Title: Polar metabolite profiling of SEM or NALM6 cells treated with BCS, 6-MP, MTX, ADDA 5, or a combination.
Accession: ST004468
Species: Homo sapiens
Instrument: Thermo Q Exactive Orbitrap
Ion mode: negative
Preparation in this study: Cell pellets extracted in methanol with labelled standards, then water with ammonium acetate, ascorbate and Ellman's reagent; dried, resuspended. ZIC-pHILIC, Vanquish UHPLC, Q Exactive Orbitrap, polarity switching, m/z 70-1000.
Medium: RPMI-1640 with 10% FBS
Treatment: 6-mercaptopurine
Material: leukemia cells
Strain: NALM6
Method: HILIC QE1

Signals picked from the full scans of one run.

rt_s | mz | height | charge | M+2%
139 | 166.038 | 4.6e5 | - | -
139 | 271.058 | 4.6e5 | - | -
139 | 239.031 | 4.6e5 | - | -
139 | 125.035 | 4.6e5 | - | -
139 | 195.041 | 4.5e5 | - | -
139 | 185.969 | 4.3e5 | - | -
139 | 507.101 | 4.1e5 | 1 | -
139 | 91.030 | 3.9e5 | - | -
139 | 118.005 | 3.8e5 | - | -
139 | 321.073 | 3.8e5 | - | -
141 | 106.996 | 1.4e6 | - | -
143 | 497.094 | 4.7e6 | 1 | -
143 | 253.047 | 4.4e6 | 1 | -
143 | 106.017 | 4.0e6 | - | -
143 | 381.002 | 3.8e6 | 1 | 10
143 | 516.985 | 3.5e6 | - | -
143 | 491.106 | 2.8e6 | - | -
143 | 153.023 | 2.1e6 | - | -
143 | 229.023 | 1.8e6 | - | -
143 | 176.035 | 1.8e6 | - | -
143 | 820.573 | 1.5e6 | - | -
143 | 560.993 | 1.5e6 | - | -
143 | 117.046 | 1.5e6 | - | -
143 | 424.992 | 1.3e6 | 1 | -
143 | 362.046 | 1.2e6 | - | -
143 | 335.055 | 1.1e6 | - | -
143 | 110.025 | 9.9e5 | - | -
143 | 242.177 | 8.9e5 | - | -
143 | 257.982 | 8.9e5 | 1 | -
143 | 247.073 | 8.4e5 | - | -
143 | 263.068 | 8.3e5 | - | -
143 | 108.046 | 8.0e5 | - | -
143 | 534.047 | 7.7e5 | - | -
143 | 477.117 | 7.5e5 | - | -
143 | 207.012 | 7.2e5 | - | -
143 | 137.057 | 5.8e5 | - | -
143 | 333.014 | 5.4e5 | - | -
143 | 351.004 | 5.4e5 | - | -
143 | 505.122 | 5.2e5 | - | -
143 | 182.038 | 5.0e5 | - | -
143 | 275.008 | 5.0e5 | - | -
143 | 177.067 | 4.9e5 | - | -
143 | 166.054 | 4.8e5 | - | -
143 | 661.057 | 4.7e5 | - | -
143 | 593.996 | 4.3e5 | - | -
143 | 398.029 | 4.3e5 | - | -
143 | 150.033 | 4.2e5 | - | -
143 | 321.001 | 4.1e5 | - | -
143 | 340.068 | 4.1e5 | - | -
143 | 318.056 | 3.8e5 | - | -
143 | 280.996 | 3.8e5 | - | -
143 | 551.056 | 3.8e5 | 1 | -
144 | 141.983 | 6.4e6 | 1 | -
144 | 128.035 | 4.3e6 | 1 | -
144 | 129.056 | 2.6e6 | - | -
144 | 137.063 | 1.9e6 | - | -
144 | 168.013 | 1.5e6 | - | -
144 | 148.994 | 8.4e5 | - | -
144 | 128.993 | 8.3e5 | - | -
144 | 154.981 | 7.1e5 | - | -
144 | 152.035 | 5.6e5 | - | -
144 | 135.072 | 5.0e5 | - | -
144 | 183.041 | 4.3e5 | - | -
144 | 235.492 | 3.8e5 | - | -
146 | 236.003 | 6.2e6 | 1 | 4
146 | 278.013 | 3.5e6 | 1 | -
146 | 561.148 | 3.2e6 | 1 | 3
146 | 279.992 | 3.2e6 | - | -
146 | 259.034 | 2.8e6 | - | -
146 | 413.954 | 2.0e6 | - | -
146 | 338.100 | 1.3e6 | - | -
146 | 471.992 | 1.2e6 | - | -
146 | 513.068 | 8.7e5 | - | -
146 | 339.084 | 8.4e5 | - | -
146 | 552.094 | 7.9e5 | - | -
146 | 366.067 | 7.7e5 | - | -
146 | 239.056 | 6.7e5 | - | -
146 | 602.121 | 5.6e5 | - | -
146 | 221.999 | 5.1e5 | - | -
146 | 424.000 | 4.7e5 | - | -
146 | 256.237 | 4.3e5 | - | -
146 | 461.042 | 4.1e5 | - | -
146 | 577.143 | 4.0e5 | 1 | -
146 | 353.007 | 3.9e5 | - | -
146 | 227.202 | 3.9e5 | - | -
149 | 236.003 | 4.2e6 | - | -
149 | 272.050 | 4.1e6 | 1 | -
149 | 516.986 | 2.4e6 | - | -
149 | 274.003 | 2.2e6 | - | -
149 | 324.019 | 2.2e6 | 1 | -
149 | 279.993 | 2.1e6 | - | -
149 | 591.159 | 1.8e6 | - | -
149 | 290.061 | 9.8e5 | 1 | -
149 | 245.972 | 8.9e5 | - | -
149 | 258.008 | 7.4e5 | - | -
149 | 222.982 | 7.0e5 | - | -
149 | 242.177 | 6.8e5 | - | -
149 | 229.959 | 6.8e5 | - | -
149 | 322.003 | 5.4e5 | - | -
149 | 323.089 | 4.9e5 | - | -
149 | 312.996 | 4.9e5 | - | -
149 | 287.053 | 4.5e5 | - | -
149 | 476.078 | 4.3e5 | - | -
149 | 618.116 | 4.1e5 | - | -
149 | 112.004 | 4.1e5 | - | -
149 | 393.040 | 3.7e5 | - | -
149 | 520.068 | 3.7e5 | - | -
151 | 177.031 | 2.1e6 | - | -
151 | 99.009 | 7.4e5 | - | -
151 | 169.008 | 5.8e5 | - | -
151 | 143.071 | 5.5e5 | - | -
151 | 137.025 | 4.8e5 | - | -
152 | 135.030 | 2.7e6 | - | -
152 | 88.004 | 1.2e6 | - | -
152 | 75.009 | 8.5e5 | - | -
152 | 383.987 | 5.4e5 | - | -
152 | 129.039 | 4.1e5 | - | -
155 | 620.041 | 1.3e6 | 1 | 8
155 | 592.163 | 4.7e5 | 1 | -
155 | 214.985 | 3.9e5 | - | -
157 | 164.059 | 1.3e6 | - | -
159 | 337.992 | 5.9e6 | 1 | 8
159 | 290.991 | 5.6e6 | 1 | 11
159 | 255.233 | 2.4e6 | 1 | -
159 | 148.994 | 1.9e6 | - | -
159 | 306.020 | 1.9e6 | 1 | -
159 | 522.083 | 1.8e6 | 1 | -
159 | 410.961 | 1.6e6 | - | -
159 | 366.057 | 1.6e6 | - | -
159 | 250.018 | 1.6e6 | - | -
159 | 265.029 | 1.4e6 | 1 | -
159 | 353.100 | 1.3e6 | 1 | -
159 | 284.024 | 1.3e6 | 1 | -
159 | 283.265 | 1.2e6 | - | -
159 | 235.073 | 1.1e6 | - | -
159 | 222.982 | 1.0e6 | - | -
159 | 191.046 | 1.0e6 | - | -
159 | 205.062 | 1.0e6 | - | -
159 | 261.937 | 9.8e5 | - | -
159 | 293.176 | 9.3e5 | - | -
159 | 378.041 | 9.2e5 | 1 | -
159 | 242.177 | 7.5e5 | - | -
159 | 293.078 | 6.8e5 | - | -
159 | 238.055 | 6.6e5 | - | -
159 | 263.068 | 6.1e5 | - | -
159 | 236.068 | 5.6e5 | - | -
159 | 275.068 | 5.3e5 | - | -
159 | 403.964 | 4.9e5 | - | -
159 | 245.057 | 4.8e5 | - | -
159 | 150.002 | 4.5e5 | - | -
159 | 416.096 | 4.5e5 | - | -
159 | 247.073 | 4.5e5 | - | -
159 | 233.057 | 4.4e5 | - | -
159 | 197.977 | 4.2e5 | - | -
159 | 380.974 | 4.0e5 | - | -
159 | 444.978 | 3.8e5 | - | -
159 | 394.072 | 3.8e5 | - | -
160 | 545.045 | 2.1e6 | 1 | 10
160 | 426.955 | 1.7e6 | 1 | 3
160 | 399.943 | 1.4e6 | 1 | -
160 | 407.002 | 1.3e6 | 1 | 4
160 | 449.013 | 1.1e6 | 1 | -
160 | 577.089 | 5.8e5 | 1 | -
160 | 605.972 | 5.6e5 | 1 | -
160 | 350.046 | 5.6e5 | - | -
160 | 350.009 | 4.8e5 | - | -
160 | 548.063 | 4.7e5 | 1 | -
160 | 692.993 | 3.7e5 | 1 | -
160 | 128.035 | 5.2e6 | - | -
160 | 183.995 | 4.1e6 | - | -
160 | 147.057 | 4.0e6 | 1 | -
160 | 163.051 | 3.5e6 | 1 | -
160 | 764.971 | 2.6e6 | 1 | -
160 | 193.062 | 2.5e6 | - | -
160 | 181.062 | 2.4e6 | - | -
160 | 80.965 | 2.4e6 | - | -
160 | 185.003 | 1.8e6 | - | -
160 | 209.057 | 1.7e6 | - | -
160 | 190.055 | 1.6e6 | - | -
160 | 164.989 | 1.3e6 | - | -
160 | 179.046 | 1.2e6 | - | -
160 | 136.040 | 1.2e6 | - | -
160 | 126.012 | 1.2e6 | - | -
160 | 181.014 | 1.1e6 | - | -
160 | 112.040 | 1.0e6 | - | -
160 | 183.984 | 9.8e5 | - | -
160 | 166.015 | 9.6e5 | - | -
160 | 117.019 | 8.7e5 | - | -
160 | 210.023 | 8.6e5 | - | -
160 | 195.078 | 8.2e5 | - | -
160 | 219.078 | 7.7e5 | - | -
160 | 153.067 | 7.5e5 | - | -
160 | 107.991 | 6.9e5 | - | -
160 | 212.057 | 6.8e5 | - | -
160 | 182.046 | 6.8e5 | - | -
160 | 119.062 | 6.7e5 | - | -
160 | 151.981 | 6.7e5 | - | -
160 | 183.013 | 6.6e5 | - | -
160 | 217.062 | 6.4e5 | - | -
160 | 200.998 | 6.1e5 | - | -
